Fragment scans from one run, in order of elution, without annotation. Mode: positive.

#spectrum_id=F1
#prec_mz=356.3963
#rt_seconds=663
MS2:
- 338.227[265]
- 328.202[53]
- 326.178[366]
- 314.125[647]
- 303.190[91]
- 302.141[999]
- 300.090[251]
- 296.198[56]
- 288.104[155]
- 286.098[75]
- 282.200[120]
- 281.108[144]
- 263.153[92]
- 262.107[71]
- 260.077[124]
- 255.187[86]
- 253.148[100]
- 248.095[155]
- 239.171[89]
- 238.086[96]
- 237.127[61]
- 227.166[167]
- 225.139[86]
- 213.141[442]
- 211.102[100]
- 201.169[57]
- 187.133[114]
- 184.084[181]
- 173.105[143]
- 170.051[204]
- 157.083[99]
- 156.035[134]
- 145.047[81]
- 144.060[195]
- 142.014[108]
- 126.076[87]
$$$$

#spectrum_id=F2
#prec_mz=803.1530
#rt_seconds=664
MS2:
- 783.344[54]
- 774.202[74]
- 773.300[285]
- 772.252[353]
- 771.250[999]
- 770.272[667]
- 754.181[40]
- 753.278[64]
- 745.284[37]
- 743.271[72]
- 742.253[124]
- 741.285[232]
- 723.237[36]
- 716.252[54]
- 715.264[76]
- 639.109[47]
- 638.096[104]
- 637.079[104]
- 608.129[30]
- 597.090[38]
- 431.088[41]
- 430.108[311]
- 429.063[44]
- 428.123[87]
- 427.139[59]
- 401.113[31]
- 400.119[103]
- 398.097[57]
$$$$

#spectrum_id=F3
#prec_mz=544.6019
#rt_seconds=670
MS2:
- 529.193[281]
- 528.304[221]
- 527.322[271]
- 526.249[567]
- 525.324[615]
- 514.402[83]
- 514.015[60]
- 513.325[135]
- 510.292[90]
- 509.109[76]
- 507.229[60]
- 496.142[60]
- 489.231[67]
- 485.272[75]
- 481.154[84]
- 465.160[70]
- 464.206[120]
- 463.275[272]
- 419.228[71]
- 411.186[224]
- 403.192[66]
- 401.203[76]
- 393.253[205]
- 379.298[77]
- 378.317[229]
- 377.305[999]
- 369.296[90]
- 357.226[85]
- 356.187[82]
- 345.303[61]
- 318.192[75]
- 305.192[76]
- 269.235[76]
- 251.138[121]
- 241.103[73]
- 175.052[186]
$$$$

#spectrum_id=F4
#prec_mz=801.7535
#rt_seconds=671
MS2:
- 783.233[46]
- 773.224[92]
- 772.204[233]
- 771.205[712]
- 770.256[999]
- 769.231[50]
- 753.254[32]
- 752.198[46]
- 743.219[48]
- 742.241[59]
- 741.297[99]
- 740.240[54]
- 639.150[56]
- 638.143[125]
- 637.102[140]
- 430.110[70]
- 427.144[65]
$$$$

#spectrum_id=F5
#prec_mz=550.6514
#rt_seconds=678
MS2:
- 532.368[73]
- 532.064[33]
- 522.363[39]
- 515.257[54]
- 504.301[55]
- 422.222[37]
- 294.094[130]
- 276.026[34]
- 238.100[145]
- 237.036[92]
- 236.052[999]
$$$$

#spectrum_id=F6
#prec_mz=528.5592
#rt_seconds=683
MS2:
- 512.305[163]
- 511.282[676]
- 510.340[999]
- 501.273[50]
- 273.114[256]
- 272.108[42]
- 255.086[59]
- 172.071[79]
$$$$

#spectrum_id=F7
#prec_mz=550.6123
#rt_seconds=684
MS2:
- 542.580[57]
- 534.297[211]
- 533.231[145]
- 532.308[392]
- 531.255[143]
- 523.134[51]
- 522.043[52]
- 516.228[45]
- 515.127[75]
- 513.199[101]
- 504.310[104]
- 476.262[80]
- 453.218[65]
- 451.122[66]
- 448.301[52]
- 425.237[45]
- 423.303[88]
- 421.415[67]
- 411.261[42]
- 405.208[86]
- 395.267[90]
- 392.198[61]
- 377.194[63]
- 324.106[42]
- 317.107[45]
- 295.005[72]
- 294.062[112]
- 238.060[240]
- 237.031[106]
- 236.067[999]
- 222.058[44]
- 183.999[54]
- 180.025[56]
- 172.088[47]
- 167.055[57]
- 154.002[54]
$$$$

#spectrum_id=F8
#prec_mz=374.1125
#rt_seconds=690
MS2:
- 357.167[240]
- 356.159[999]
- 354.167[110]
- 347.167[45]
- 346.174[297]
- 345.103[36]
- 344.167[142]
- 329.183[41]
- 328.160[122]
- 326.144[35]
- 205.168[35]
- 200.083[83]
- 198.053[35]
- 184.070[48]
- 177.103[51]
- 175.126[142]
- 170.066[54]
- 144.046[37]
$$$$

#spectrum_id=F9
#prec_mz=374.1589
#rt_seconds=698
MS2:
- 357.175[151]
- 356.158[999]
- 355.161[117]
- 354.155[387]
- 347.151[46]
- 346.180[321]
- 345.178[202]
- 344.183[919]
- 336.144[70]
- 328.179[95]
- 327.165[38]
- 326.218[123]
- 249.153[52]
- 231.081[36]
- 228.096[31]
- 213.099[64]
- 205.141[62]
- 200.056[68]
- 184.120[63]
- 182.029[40]
- 177.193[65]
- 175.116[201]
- 170.094[90]
- 167.097[31]
- 166.064[140]
- 163.121[38]
- 147.058[32]
- 144.057[51]
- 142.051[37]
$$$$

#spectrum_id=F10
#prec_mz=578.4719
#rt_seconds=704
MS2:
- 560.284[42]
- 552.290[102]
- 551.321[420]
- 550.314[152]
- 534.293[99]
- 533.310[460]
- 532.306[999]
- 514.337[30]
- 322.064[32]
- 264.021[62]
$$$$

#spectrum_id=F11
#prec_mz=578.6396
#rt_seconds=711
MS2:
- 569.206[70]
- 562.180[196]
- 561.285[190]
- 560.289[301]
- 559.283[216]
- 552.333[88]
- 551.265[290]
- 550.241[146]
- 549.171[44]
- 544.321[82]
- 543.314[86]
- 542.180[111]
- 541.356[64]
- 540.798[44]
- 534.304[91]
- 533.294[483]
- 532.291[999]
- 519.244[47]
- 515.115[40]
- 514.046[47]
- 505.268[66]
- 479.220[63]
- 478.129[77]
- 438.268[41]
- 434.288[162]
- 405.183[43]
- 377.240[46]
- 375.187[44]
- 367.240[42]
- 350.147[53]
- 334.143[49]
- 333.099[127]
- 332.152[80]
- 330.139[66]
- 328.131[66]
- 301.199[41]
$$$$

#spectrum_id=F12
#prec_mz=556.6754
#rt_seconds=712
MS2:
- 545.960[32]
- 540.251[60]
- 539.337[420]
- 538.306[999]
- 537.287[249]
- 523.266[37]
- 521.332[32]
- 519.213[44]
- 512.092[65]
- 511.023[89]
- 497.318[38]
- 496.216[61]
- 495.237[60]
- 492.897[43]
- 456.087[59]
- 441.220[41]
- 416.263[37]
- 413.286[47]
- 306.040[39]
$$$$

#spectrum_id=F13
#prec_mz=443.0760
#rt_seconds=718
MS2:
- 426.296[184]
- 425.236[747]
- 424.255[578]
- 423.275[999]
- 415.242[84]
- 409.194[47]
- 408.274[64]
- 407.284[259]
- 405.213[215]
- 397.204[139]
- 396.267[59]
- 395.244[313]
- 383.255[55]
- 382.171[49]
- 381.355[49]
- 379.339[52]
- 379.154[68]
- 367.226[72]
- 361.230[50]
- 359.140[105]
- 341.196[62]
- 339.255[72]
- 319.137[79]
- 315.123[99]
- 311.230[50]
- 304.321[50]
- 301.118[52]
- 300.210[48]
- 299.216[86]
- 283.244[89]
- 273.177[83]
- 207.008[49]
- 189.119[52]
- 187.126[49]
- 185.162[54]
- 131.073[62]
$$$$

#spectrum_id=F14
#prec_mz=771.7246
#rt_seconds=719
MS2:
- 754.420[158]
- 753.483[35]
- 753.262[116]
- 752.450[55]
- 751.452[61]
- 743.322[128]
- 742.310[415]
- 741.344[999]
- 724.312[33]
- 723.335[69]
- 713.330[44]
- 712.341[96]
- 711.341[268]
- 710.354[37]
- 598.156[45]
- 597.199[148]
- 595.255[40]
- 568.207[41]
- 567.155[86]
- 565.194[38]
- 541.162[39]
- 537.184[60]
- 515.265[46]
$$$$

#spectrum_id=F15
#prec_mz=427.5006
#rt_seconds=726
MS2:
- 410.286[288]
- 409.242[999]
- 392.268[96]
- 391.239[209]
- 382.242[60]
- 381.264[186]
- 363.276[51]
- 339.180[88]
- 325.181[46]
- 311.211[83]
- 301.078[42]
- 286.121[38]
- 285.137[249]
- 283.127[133]
- 268.127[43]
- 267.139[117]
- 257.138[42]
- 255.169[47]
- 239.154[35]
$$$$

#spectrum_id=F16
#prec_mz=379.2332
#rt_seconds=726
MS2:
- 332.030[108]
- 323.283[197]
- 310.201[174]
- 309.204[999]
- 307.194[128]
- 305.085[111]
- 297.135[142]
- 296.166[135]
- 295.241[820]
- 293.119[247]
- 283.283[244]
- 281.153[104]
- 271.205[146]
- 269.098[163]
- 267.129[157]
- 255.170[257]
- 253.112[875]
- 251.133[123]
- 239.072[249]
- 229.173[103]
- 225.075[262]
- 213.124[222]
- 211.132[267]
- 199.184[319]
- 187.126[336]
- 185.161[352]
- 173.184[152]
- 171.052[206]
- 161.085[232]
- 159.043[349]
- 157.092[180]
- 155.060[146]
- 145.062[191]
- 135.145[108]
- 131.163[103]
- 125.132[148]
$$$$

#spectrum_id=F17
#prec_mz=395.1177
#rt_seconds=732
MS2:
- 378.282[269]
- 377.263[999]
- 376.286[45]
- 375.338[86]
- 337.297[50]
- 335.227[94]
- 325.258[148]
- 318.164[40]
- 312.191[166]
- 311.182[845]
- 308.257[46]
- 307.191[187]
- 299.225[36]
- 297.214[88]
- 294.183[60]
- 293.181[459]
- 283.151[95]
- 279.231[36]
- 271.205[100]
- 270.207[80]
- 269.179[470]
- 267.161[38]
- 265.151[50]
- 253.158[142]
- 252.144[97]
- 251.142[326]
- 241.120[124]
- 237.129[54]
- 227.108[63]
- 225.190[47]
- 213.044[62]
- 211.190[41]
- 201.084[59]
- 199.102[52]
- 197.186[61]
- 185.120[38]
$$$$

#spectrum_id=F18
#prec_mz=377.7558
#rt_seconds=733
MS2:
- 307.180[59]
- 294.116[82]
- 293.210[391]
- 283.199[59]
- 265.132[55]
- 254.127[75]
- 253.146[425]
- 252.067[127]
- 251.201[341]
- 250.138[82]
- 249.117[60]
- 239.160[60]
- 237.101[146]
- 225.124[57]
- 223.114[108]
- 211.084[198]
- 210.075[55]
- 209.106[115]
- 199.112[167]
- 198.084[86]
- 197.102[516]
- 185.127[146]
- 183.039[144]
- 172.104[167]
- 171.089[911]
- 160.105[186]
- 159.146[999]
- 158.049[71]
- 157.095[702]
- 155.103[152]
- 143.027[73]
- 142.074[100]
- 141.081[57]
- 131.135[61]
- 129.058[84]
- 107.102[54]
$$$$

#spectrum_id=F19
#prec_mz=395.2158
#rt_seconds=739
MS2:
- 378.318[77]
- 377.240[993]
- 376.254[110]
- 375.246[227]
- 360.349[53]
- 337.185[43]
- 335.186[123]
- 325.200[204]
- 318.329[45]
- 312.245[73]
- 311.182[999]
- 309.210[66]
- 307.178[199]
- 297.191[71]
- 294.098[62]
- 293.150[320]
- 292.154[50]
- 283.211[81]
- 271.113[73]
- 269.176[482]
- 267.154[85]
- 253.147[91]
- 251.111[310]
- 249.043[46]
- 241.115[130]
- 237.091[68]
- 225.077[44]
- 215.069[66]
- 213.136[43]
- 211.125[60]
- 209.122[49]
- 201.154[42]
- 185.120[81]
- 183.147[65]
- 177.198[43]
- 125.055[63]
$$$$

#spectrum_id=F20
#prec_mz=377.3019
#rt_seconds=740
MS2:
- 359.216[87]
- 358.151[175]
- 348.090[61]
- 335.118[106]
- 307.161[117]
- 293.309[71]
- 293.114[169]
- 279.067[58]
- 265.111[57]
- 253.116[323]
- 252.133[113]
- 251.163[379]
- 250.072[168]
- 249.111[244]
- 247.912[71]
- 225.105[189]
- 223.095[80]
- 211.119[78]
- 209.179[70]
- 201.084[82]
- 199.060[185]
- 197.133[282]
- 195.098[226]
- 185.117[213]
- 183.107[91]
- 174.116[74]
- 172.147[63]
- 171.106[999]
- 160.088[133]
- 159.086[867]
- 158.097[132]
- 157.089[477]
- 155.050[107]
- 145.077[72]
- 142.015[106]
- 129.038[280]
$$$$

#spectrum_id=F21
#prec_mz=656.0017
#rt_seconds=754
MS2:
- 640.398[49]
- 639.375[293]
- 638.357[999]
- 637.422[45]
- 636.394[175]
- 635.407[98]
- 632.397[79]
- 621.253[102]
- 620.304[66]
- 619.344[133]
- 589.273[83]
- 583.681[40]
- 583.210[61]
- 550.459[50]
- 544.370[46]
- 515.209[79]
- 512.522[68]
- 503.178[53]
- 491.272[71]
- 471.272[41]
- 419.118[56]
- 399.335[77]
- 395.210[68]
- 394.267[60]
- 393.241[500]
- 387.084[48]
- 378.318[82]
- 377.209[62]
- 376.258[151]
- 375.266[635]
- 363.303[43]
- 297.053[62]
- 291.148[124]
- 283.214[69]
- 238.022[77]
- 197.116[53]
$$$$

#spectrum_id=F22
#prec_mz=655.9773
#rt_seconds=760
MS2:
- 639.399[999]
- 638.437[234]
- 637.342[102]
- 636.837[31]
- 636.357[129]
- 621.383[65]
- 619.277[31]
- 393.248[54]
- 377.359[38]
- 375.342[67]
$$$$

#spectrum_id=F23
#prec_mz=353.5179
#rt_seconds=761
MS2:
- 343.209[114]
- 336.317[308]
- 335.246[250]
- 335.022[115]
- 334.324[648]
- 334.028[999]
- 331.769[200]
- 325.134[150]
- 324.383[413]
- 308.241[149]
- 306.309[121]
- 306.022[113]
- 299.232[112]
- 285.108[312]
- 279.209[131]
- 265.084[152]
- 253.127[261]
- 240.131[133]
- 226.144[382]
- 212.964[141]
- 211.178[196]
- 165.062[170]
- 161.053[155]
- 147.147[147]
- 138.084[115]
- 130.145[116]
- 108.066[304]
- 105.022[175]
$$$$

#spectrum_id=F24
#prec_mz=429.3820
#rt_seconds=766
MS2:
- 412.241[241]
- 411.258[999]
- 393.283[169]
- 384.263[102]
- 383.274[373]
- 366.326[42]
- 365.271[107]
- 341.242[75]
- 327.216[61]
- 313.114[44]
- 305.117[95]
- 303.155[126]
- 295.254[45]
- 288.228[59]
- 287.159[432]
- 286.165[44]
- 285.134[218]
- 269.174[79]
- 267.216[41]
- 257.151[34]
- 251.148[48]
- 245.178[38]
- 242.153[57]
- 241.171[158]
$$$$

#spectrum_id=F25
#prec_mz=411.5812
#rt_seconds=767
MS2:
- 395.234[120]
- 394.257[321]
- 393.257[999]
- 392.245[48]
- 383.284[80]
- 375.239[166]
- 367.176[53]
- 366.259[65]
- 365.297[199]
- 353.212[80]
- 351.174[50]
- 341.154[58]
- 327.234[48]
- 323.170[114]
- 313.176[49]
- 309.177[107]
- 299.161[53]
- 295.166[55]
- 287.173[43]
- 285.089[119]
- 283.155[52]
- 270.141[42]
- 269.152[143]
- 267.128[74]
- 257.171[55]
- 251.066[92]
- 231.165[67]
- 227.097[46]
- 225.207[52]
- 215.133[42]
- 213.065[45]
- 201.092[43]
- 199.061[44]
- 191.133[117]
- 185.052[57]
- 173.052[45]
$$$$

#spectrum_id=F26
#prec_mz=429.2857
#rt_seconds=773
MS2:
- 412.321[52]
- 411.264[226]
- 410.266[510]
- 409.275[999]
- 391.223[38]
- 383.260[36]
- 303.180[31]
- 287.155[44]
- 285.137[36]
- 267.172[37]
$$$$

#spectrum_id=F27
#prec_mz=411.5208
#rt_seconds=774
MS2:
- 394.267[186]
- 393.250[999]
- 392.278[213]
- 383.263[105]
- 382.251[102]
- 375.223[124]
- 365.261[95]
- 341.170[103]
- 340.168[151]
- 327.195[59]
- 324.122[51]
- 311.243[46]
- 309.095[44]
- 305.179[58]
- 287.150[100]
- 286.202[94]
- 285.119[143]
- 284.112[82]
- 283.143[105]
- 270.119[46]
- 269.124[175]
- 268.209[89]
- 267.146[80]
- 257.111[50]
- 242.240[56]
- 239.218[49]
- 231.188[81]
- 227.171[57]
- 219.222[47]
- 215.087[48]
- 213.111[50]
- 203.121[48]
- 191.097[69]
- 190.099[48]
- 187.203[51]
- 149.104[45]
$$$$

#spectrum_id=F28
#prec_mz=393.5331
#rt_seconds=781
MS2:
- 377.284[42]
- 376.239[230]
- 375.254[999]
- 323.131[51]
- 309.180[79]
- 305.219[113]
- 297.180[41]
- 295.166[34]
- 291.168[95]
- 281.179[35]
- 269.094[38]
- 268.134[93]
- 267.113[323]
- 253.150[47]
- 249.122[137]
- 239.078[43]
- 227.128[124]
- 221.083[31]
- 215.164[36]
$$$$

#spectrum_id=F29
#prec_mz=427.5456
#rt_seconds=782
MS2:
- 413.194[33]
- 410.269[214]
- 409.276[999]
- 408.271[207]
- 392.307[103]
- 391.288[270]
- 381.441[37]
- 381.264[35]
- 379.274[74]
- 370.141[31]
- 301.204[35]
- 285.108[41]
- 279.060[33]
- 267.151[52]
- 245.169[33]
- 230.179[32]
- 189.146[45]
- 162.057[30]
- 160.106[58]
- 147.068[64]
$$$$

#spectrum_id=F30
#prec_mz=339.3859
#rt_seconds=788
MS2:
- 322.262[151]
- 321.266[999]
- 304.317[80]
- 303.274[374]
- 283.253[38]
- 269.223[62]
- 255.153[90]
- 251.180[53]
- 241.172[67]
- 237.163[44]
- 227.205[77]
- 213.173[91]
- 209.176[35]
- 199.094[89]
- 195.179[60]
- 191.163[50]
- 185.084[53]
- 181.144[32]
- 177.121[43]
- 171.083[40]
- 167.185[43]
- 163.103[51]
- 157.133[34]
- 139.134[40]
$$$$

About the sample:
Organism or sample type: Fungi
Mass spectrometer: amaZon X
Preparation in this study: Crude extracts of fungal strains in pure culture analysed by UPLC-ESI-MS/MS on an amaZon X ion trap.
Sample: method: UPLC-ESI-MS/MS, amaZon X; setting: root endosphere isolate; material: crude extract of pure fungal culture
Study: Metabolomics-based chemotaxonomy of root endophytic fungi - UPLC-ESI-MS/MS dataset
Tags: Endophytes, Fungi
Accession: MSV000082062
